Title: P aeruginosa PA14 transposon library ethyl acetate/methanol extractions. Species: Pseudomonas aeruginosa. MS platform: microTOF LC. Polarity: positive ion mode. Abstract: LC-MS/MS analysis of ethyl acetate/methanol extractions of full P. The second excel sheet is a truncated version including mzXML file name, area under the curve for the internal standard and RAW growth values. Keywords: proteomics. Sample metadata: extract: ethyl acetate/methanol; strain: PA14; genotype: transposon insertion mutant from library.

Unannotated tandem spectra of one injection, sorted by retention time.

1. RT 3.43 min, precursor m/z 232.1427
|mass|Intensity|
|---|---|
|106.074|8|
|128.049|12|
|130.062|12|
|146.060|31|
|147.063|16|
|158.064|34|
|159.067|100|
|160.070|24|
|162.055|50|
|164.053|10|
|172.079|41|
|173.077|22|
|175.055|13|
|176.068|9|
|184.076|10|
|186.093|84|
|187.101|17|
|230.154|11|

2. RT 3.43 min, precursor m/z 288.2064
|mass|Intensity|
|---|---|
|115.964|38|
|145.058|36|
|146.058|90|
|147.066|88|
|158.059|60|
|162.061|88|
|172.076|37|
|173.089|35|
|175.061|100|
|185.080|64|
|198.095|46|
|199.107|42|
|200.106|34|
|214.027|36|
|226.120|71|
|268.157|44|
|277.166|34|
|286.179|85|

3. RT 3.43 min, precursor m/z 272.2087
|mass|Intensity|
|---|---|
|144.050|12|
|145.075|10|
|158.067|24|
|159.071|78|
|160.071|13|
|172.075|100|
|175.065|15|
|176.065|16|
|184.074|42|
|185.084|18|
|186.058|25|
|188.075|13|
|199.089|14|
|201.081|18|
|204.075|21|
|214.093|11|
|243.185|20|
|270.185|95|

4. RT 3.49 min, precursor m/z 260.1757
|mass|Intensity|
|---|---|
|105.092|5|
|146.062|22|
|147.063|6|
|158.059|8|
|159.066|63|
|160.075|14|
|162.059|14|
|172.074|32|
|175.062|100|
|176.065|17|
|184.077|8|
|186.085|24|
|188.069|38|
|189.077|8|
|190.100|5|
|198.088|12|
|200.103|8|
|242.153|5|

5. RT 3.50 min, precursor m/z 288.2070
|mass|Intensity|
|---|---|
|154.062|19|
|159.070|100|
|160.073|16|
|162.053|30|
|175.058|54|
|183.074|32|
|184.075|41|
|186.083|16|
|187.062|40|
|198.087|48|
|202.085|28|
|203.101|16|
|240.132|21|
|242.211|16|
|255.166|18|
|270.185|57|
|271.198|20|
|286.178|86|

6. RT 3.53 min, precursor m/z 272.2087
|mass|Intensity|
|---|---|
|131.074|17|
|143.071|15|
|145.052|18|
|146.060|21|
|158.056|15|
|159.067|26|
|167.079|16|
|172.077|86|
|175.060|30|
|184.074|66|
|185.080|34|
|186.091|27|
|188.070|19|
|198.083|18|
|200.070|16|
|229.159|15|
|238.122|18|
|270.184|100|

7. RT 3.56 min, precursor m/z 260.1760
|mass|Intensity|
|---|---|
|130.066|7|
|146.062|20|
|147.069|30|
|158.061|15|
|159.068|81|
|160.072|16|
|162.057|35|
|172.076|41|
|173.081|8|
|175.062|100|
|176.070|17|
|184.079|8|
|186.090|48|
|187.091|6|
|188.071|23|
|189.075|10|
|198.096|9|
|258.155|9|

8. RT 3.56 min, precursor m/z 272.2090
|mass|Intensity|
|---|---|
|115.053|12|
|146.060|11|
|147.071|23|
|159.070|80|
|162.051|12|
|168.078|11|
|172.075|42|
|175.067|34|
|184.074|100|
|185.083|16|
|186.080|25|
|197.090|10|
|198.088|18|
|212.092|11|
|213.133|16|
|228.253|19|
|256.135|12|
|270.189|77|

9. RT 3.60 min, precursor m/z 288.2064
|mass|Intensity|
|---|---|
|144.087|16|
|158.065|16|
|159.066|97|
|160.074|33|
|161.079|20|
|162.053|21|
|172.076|28|
|173.081|18|
|175.064|34|
|184.078|28|
|185.082|31|
|186.082|31|
|198.093|39|
|211.100|16|
|254.160|24|
|270.186|59|
|271.188|27|
|286.179|100|

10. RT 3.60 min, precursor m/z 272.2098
|mass|Intensity|
|---|---|
|109.116|9|
|145.075|11|
|146.060|11|
|159.066|85|
|160.073|22|
|168.084|19|
|172.078|57|
|173.083|10|
|174.072|12|
|175.070|16|
|176.062|10|
|184.077|100|
|185.087|18|
|186.086|31|
|189.073|9|
|212.111|9|
|214.083|10|
|270.188|79|

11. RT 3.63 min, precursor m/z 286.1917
|mass|Intensity|
|---|---|
|116.053|22|
|129.068|19|
|133.052|18|
|146.061|32|
|158.058|28|
|159.069|93|
|162.054|24|
|172.075|42|
|175.063|49|
|184.075|100|
|185.080|25|
|186.080|20|
|198.092|47|
|200.085|18|
|202.088|25|
|213.105|25|
|240.138|27|
|270.192|53|

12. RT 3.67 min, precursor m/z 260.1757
|mass|Intensity|
|---|---|
|130.063|9|
|146.060|14|
|147.068|19|
|158.058|18|
|159.068|55|
|162.054|22|
|172.075|29|
|173.086|6|
|175.063|100|
|176.067|21|
|184.074|10|
|186.089|30|
|188.072|17|
|189.083|5|
|198.094|12|
|200.109|7|
|214.128|7|
|258.150|6|

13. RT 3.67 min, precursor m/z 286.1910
|mass|Intensity|
|---|---|
|158.064|27|
|159.065|94|
|162.052|37|
|172.077|37|
|174.052|50|
|175.062|70|
|183.063|32|
|184.076|100|
|185.087|36|
|186.070|30|
|188.069|60|
|189.108|20|
|198.093|61|
|200.104|23|
|202.092|20|
|240.140|38|
|270.186|48|
|284.199|23|

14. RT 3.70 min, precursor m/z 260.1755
|mass|Intensity|
|---|---|
|130.066|7|
|146.060|11|
|147.068|27|
|158.059|21|
|159.068|100|
|160.071|12|
|162.056|28|
|172.077|30|
|173.078|10|
|175.062|72|
|176.067|13|
|184.075|12|
|186.090|43|
|187.094|9|
|188.068|21|
|198.089|12|
|200.104|7|
|258.149|9|

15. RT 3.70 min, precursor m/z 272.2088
|mass|Intensity|
|---|---|
|116.102|10|
|119.074|8|
|146.052|11|
|159.067|76|
|160.071|7|
|162.051|8|
|171.066|6|
|172.075|46|
|173.089|24|
|175.064|32|
|184.077|100|
|185.084|24|
|186.080|16|
|187.097|7|
|188.088|10|
|198.091|8|
|214.130|8|
|270.184|85|

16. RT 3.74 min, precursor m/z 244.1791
|mass|Intensity|
|---|---|
|118.067|6|
|130.062|4|
|147.070|11|
|159.066|100|
|160.070|10|
|162.051|9|
|172.074|28|
|173.081|6|
|175.063|17|
|176.062|6|
|184.077|28|
|185.079|6|
|186.104|10|
|187.115|9|
|197.097|4|
|226.101|4|
|242.157|5|

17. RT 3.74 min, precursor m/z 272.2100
|mass|Intensity|
|---|---|
|120.042|9|
|130.062|9|
|147.063|7|
|159.067|75|
|160.073|14|
|160.909|9|
|172.076|61|
|173.085|16|
|175.063|24|
|184.076|100|
|185.082|39|
|186.081|14|
|198.090|15|
|199.089|8|
|200.106|8|
|214.130|13|
|256.131|8|
|270.185|70|

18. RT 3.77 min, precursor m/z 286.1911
|mass|Intensity|
|---|---|
|146.060|18|
|158.062|13|
|159.068|100|
|160.077|15|
|162.054|20|
|172.071|27|
|175.060|52|
|176.069|16|
|183.071|22|
|184.074|40|
|185.081|26|
|186.086|27|
|198.090|50|
|212.102|28|
|226.124|18|
|268.171|18|
|270.186|49|
|284.193|13|

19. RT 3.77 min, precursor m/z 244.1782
|mass|Intensity|
|---|---|
|130.062|7|
|146.060|16|
|156.078|9|
|158.061|20|
|159.065|100|
|160.068|11|
|162.051|9|
|168.086|8|
|172.076|54|
|173.077|16|
|175.061|46|
|185.080|7|
|186.084|10|
|187.089|11|
|188.075|10|
|194.075|11|
|199.089|6|
|242.162|11|

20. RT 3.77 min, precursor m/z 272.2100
|mass|Intensity|
|---|---|
|147.063|8|
|154.070|7|
|159.068|98|
|160.072|10|
|162.059|16|
|168.086|7|
|169.087|8|
|172.074|41|
|173.082|27|
|175.059|28|
|176.062|15|
|184.076|99|
|185.081|42|
|186.097|18|
|187.094|7|
|198.095|8|
|202.089|7|
|270.182|100|

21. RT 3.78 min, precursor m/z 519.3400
|mass|Intensity|
|---|---|
|135.868|3|
|161.079|4|
|171.099|4|
|244.160|4|
|258.152|13|
|260.165|100|
|261.170|29|
|262.169|3|
|272.155|3|
|292.222|4|
|314.183|4|
|385.703|5|
|433.955|4|
|463.164|5|

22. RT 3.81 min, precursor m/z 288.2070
|mass|Intensity|
|---|---|
|158.059|21|
|159.068|68|
|160.072|29|
|162.055|16|
|172.074|30|
|173.077|7|
|175.058|20|
|183.069|9|
|184.077|26|
|185.082|9|
|186.085|28|
|188.072|13|
|198.094|31|
|199.093|11|
|200.104|8|
|270.187|100|
|271.189|18|
|286.181|61|

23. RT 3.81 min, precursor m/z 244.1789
|mass|Intensity|
|---|---|
|69.078|12|
|118.074|11|
|130.069|11|
|133.045|10|
|147.065|10|
|156.979|13|
|158.059|13|
|159.068|100|
|160.085|10|
|172.077|87|
|173.081|18|
|174.088|10|
|175.067|37|
|184.074|25|
|186.061|10|
|202.086|18|
|214.089|10|
|242.153|15|

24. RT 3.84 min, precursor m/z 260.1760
|mass|Intensity|
|---|---|
|130.066|6|
|146.060|13|
|147.067|9|
|158.061|18|
|159.068|100|
|160.071|13|
|162.056|30|
|172.075|34|
|173.081|9|
|175.063|63|
|176.068|13|
|184.076|8|
|186.091|41|
|187.094|6|
|188.071|12|
|189.078|5|
|198.092|7|
|258.151|7|

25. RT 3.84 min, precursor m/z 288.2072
|mass|Intensity|
|---|---|
|158.060|20|
|159.067|63|
|160.071|13|
|162.054|22|
|172.078|23|
|174.056|14|
|175.061|37|
|176.068|8|
|184.078|47|
|185.082|10|
|198.090|33|
|199.097|9|
|200.097|9|
|212.105|17|
|240.141|9|
|270.182|67|
|271.185|31|
|286.180|100|

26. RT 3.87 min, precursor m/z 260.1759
|mass|Intensity|
|---|---|
|146.060|19|
|147.068|25|
|158.061|14|
|159.068|97|
|160.071|17|
|162.055|23|
|172.075|38|
|175.063|100|
|176.067|16|
|183.067|6|
|184.075|18|
|186.091|32|
|187.093|8|
|188.071|19|
|198.091|18|
|199.097|7|
|200.106|9|
|258.153|10|

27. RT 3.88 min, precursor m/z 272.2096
|mass|Intensity|
|---|---|
|132.039|3|
|147.070|6|
|158.061|7|
|159.066|51|
|160.072|10|
|168.083|5|
|172.077|42|
|173.081|5|
|175.066|12|
|176.070|3|
|184.072|28|
|185.080|29|
|186.089|18|
|187.083|3|
|188.072|5|
|198.096|7|
|200.113|4|
|270.185|100|

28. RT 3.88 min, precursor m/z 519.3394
|mass|Intensity|
|---|---|
|258.147|18|
|259.153|5|
|260.166|100|
|261.167|14|

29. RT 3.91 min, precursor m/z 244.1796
|mass|Intensity|
|---|---|
|130.065|5|
|158.066|4|
|159.067|100|
|160.073|15|
|168.079|4|
|169.079|3|
|170.058|4|
|172.077|58|
|173.082|5|
|175.061|3|
|184.074|25|
|185.081|12|
|186.081|4|
|187.095|6|
|242.151|14|

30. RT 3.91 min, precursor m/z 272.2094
|mass|Intensity|
|---|---|
|92.045|4|
|119.067|4|
|145.054|8|
|146.060|6|
|158.059|8|
|159.068|73|
|160.072|13|
|168.077|11|
|172.075|53|
|173.080|10|
|175.062|13|
|184.075|82|
|185.083|16|
|186.088|15|
|199.111|4|
|201.103|4|
|242.162|5|
|270.184|100|
